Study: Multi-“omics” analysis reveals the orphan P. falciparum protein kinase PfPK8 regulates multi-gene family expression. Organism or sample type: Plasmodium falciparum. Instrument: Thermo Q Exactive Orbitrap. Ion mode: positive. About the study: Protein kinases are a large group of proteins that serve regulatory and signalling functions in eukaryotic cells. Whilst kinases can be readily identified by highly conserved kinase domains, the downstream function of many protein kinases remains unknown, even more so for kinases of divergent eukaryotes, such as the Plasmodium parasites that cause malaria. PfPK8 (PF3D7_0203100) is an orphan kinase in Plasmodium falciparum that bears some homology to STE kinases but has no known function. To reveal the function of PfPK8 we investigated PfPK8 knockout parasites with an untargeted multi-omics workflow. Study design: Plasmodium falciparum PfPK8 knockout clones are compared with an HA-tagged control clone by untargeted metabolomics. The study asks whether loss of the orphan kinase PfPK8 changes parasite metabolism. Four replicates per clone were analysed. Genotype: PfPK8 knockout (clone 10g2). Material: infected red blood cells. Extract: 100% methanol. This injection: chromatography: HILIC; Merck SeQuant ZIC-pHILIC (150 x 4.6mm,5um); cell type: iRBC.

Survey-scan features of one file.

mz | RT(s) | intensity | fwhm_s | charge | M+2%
766.537 | 745 | 1.3e5 | 6 | - | -
173.092 | 746 | 1.2e6 | 13 | 1 | -
633.262 | 746 | 5.8e5 | 13 | 1 | -
163.060 | 746 | 2.2e5 | 12 | - | -
198.098 | 746 | 1.5e5 | 10 | - | -
257.150 | 746 | 1.4e5 | 19 | - | -
118.077 | 746 | 7.5e5 | 10 | - | -
118.097 | 746 | 4.8e5 | 10 | - | -
198.089 | 746 | 1.4e5 | 17 | - | -
300.130 | 746 | 1.4e5 | 14 | - | -
235.164 | 747 | 5.3e5 | 9 | - | -
140.068 | 747 | 4.6e5 | 9 | - | -
364.137 | 747 | 4.2e5 | 10 | - | -
340.225 | 747 | 3.6e5 | 12 | - | -
212.079 | 747 | 2.1e5 | 9 | - | -
285.102 | 747 | 1.5e5 | 13 | - | -
356.756 | 747 | 1.5e5 | 11 | - | -
129.055 | 747 | 1.2e5 | 17 | - | -
234.108 | 748 | 8.2e5 | 20 | - | -
244.129 | 748 | 7.0e5 | 13 | - | -
304.151 | 749 | 3.5e5 | 13 | - | -
370.172 | 749 | 2.5e5 | 11 | - | -
792.564 | 749 | 1.7e5 | 27 | - | -
119.083 | 749 | 1.7e5 | 11 | - | -
344.091 | 750 | 5.4e5 | 13 | 1 | -
574.095 | 750 | 3.2e5 | 12 | - | -
118.099 | 750 | 3.1e5 | 9 | - | -
269.194 | 750 | 1.4e5 | 19 | - | -
284.099 | 752 | 1.1e6 | 13 | - | -
458.188 | 752 | 1.4e5 | 12 | - | -
147.065 | 752 | 1.4e5 | 5 | - | -
236.150 | 752 | 1.2e5 | 5 | - | -
318.130 | 753 | 3.7e5 | 11 | - | -
718.061 | 753 | 1.5e5 | 13 | - | -
347.249 | 753 | 1.2e5 | 6 | - | -
320.091 | 754 | 1.3e5 | 6 | - | -
147.076 | 756 | 2.2e5 | 12 | - | -
1196.088 | 756 | 2.0e5 | 17 | - | -
496.203 | 757 | 3.4e5 | 13 | 1 | -
1192.093 | 757 | 2.3e5 | 17 | - | -
873.074 | 757 | 2.0e5 | 25 | - | -
348.757 | 757 | 1.9e5 | 5 | - | -
100.112 | 757 | 1.7e5 | 14 | - | -
285.047 | 757 | 1.3e5 | 18 | - | -
116.082 | 758 | 4.7e5 | 8 | - | -
554.056 | 758 | 3.4e5 | 23 | - | -
448.050 | 758 | 2.8e5 | 20 | - | -
721.055 | 758 | 2.2e5 | 24 | - | -
875.072 | 758 | 2.0e5 | 20 | - | -
391.053 | 758 | 1.7e5 | 13 | - | -
287.044 | 758 | 1.4e5 | 6 | - | -
116.062 | 759 | 6.5e5 | 17 | - | -
340.047 | 759 | 3.2e5 | 21 | - | -
117.067 | 759 | 2.0e5 | 11 | - | -
497.059 | 760 | 2.9e5 | 21 | - | -
872.076 | 760 | 2.0e5 | 21 | - | -
607.060 | 760 | 1.9e5 | 22 | 1 | -
442.060 | 760 | 1.2e5 | 13 | - | -
709.073 | 761 | 1.3e6 | 26 | 1 | -
719.058 | 761 | 6.7e5 | 25 | - | -
499.056 | 761 | 3.6e5 | 21 | - | -
552.059 | 761 | 3.3e5 | 18 | - | -
707.076 | 761 | 3.2e5 | 23 | - | -
605.549 | 761 | 2.7e5 | 44 | - | -
116.039 | 761 | 1.8e5 | 8 | - | -
393.051 | 761 | 1.5e5 | 17 | - | -
446.053 | 762 | 3.9e5 | 25 | 1 | -
444.057 | 762 | 3.2e5 | 28 | - | -
530.252 | 762 | 2.2e5 | 13 | 2 | -
116.037 | 762 | 1.8e5 | 13 | - | -
116.054 | 762 | 1.5e5 | 10 | - | -
338.050 | 763 | 4.0e5 | 23 | - | -
553.059 | 763 | 3.4e5 | 19 | - | -
501.053 | 763 | 2.7e5 | 22 | - | -
116.057 | 763 | 2.6e5 | 17 | - | -
342.044 | 763 | 1.8e5 | 19 | - | -
550.064 | 763 | 1.6e5 | 14 | - | -
556.055 | 763 | 1.4e5 | 16 | - | -
981.073 | 763 | 1.2e5 | 7 | - | -
874.075 | 764 | 2.6e5 | 17 | - | -
336.053 | 764 | 2.0e5 | 26 | - | -
163.071 | 764 | 1.6e5 | 18 | - | -
503.051 | 764 | 1.5e5 | 19 | - | -
323.064 | 765 | 7.7e5 | 13 | 1 | -
203.103 | 765 | 7.4e5 | 14 | - | -
714.066 | 765 | 5.2e5 | 22 | - | -
144.138 | 765 | 4.9e5 | 198 | - | -
117.068 | 765 | 2.7e5 | 8 | - | -
1194.090 | 765 | 2.7e5 | 19 | - | -
172.133 | 765 | 2.5e5 | 15 | - | -
231.134 | 765 | 2.3e5 | 8 | - | -
177.044 | 765 | 2.1e5 | 18 | - | -
1198.080 | 765 | 1.8e5 | 17 | 1 | 63
235.173 | 765 | 1.7e5 | 6 | - | -
302.899 | 765 | 1.5e5 | 10 | - | -
327.160 | 765 | 1.5e5 | 12 | - | -
322.107 | 766 | 3.1e5 | 16 | - | -
227.677 | 766 | 2.6e5 | 91 | - | -
340.204 | 766 | 2.1e5 | 9 | - | -
555.055 | 766 | 2.1e5 | 5 | - | -
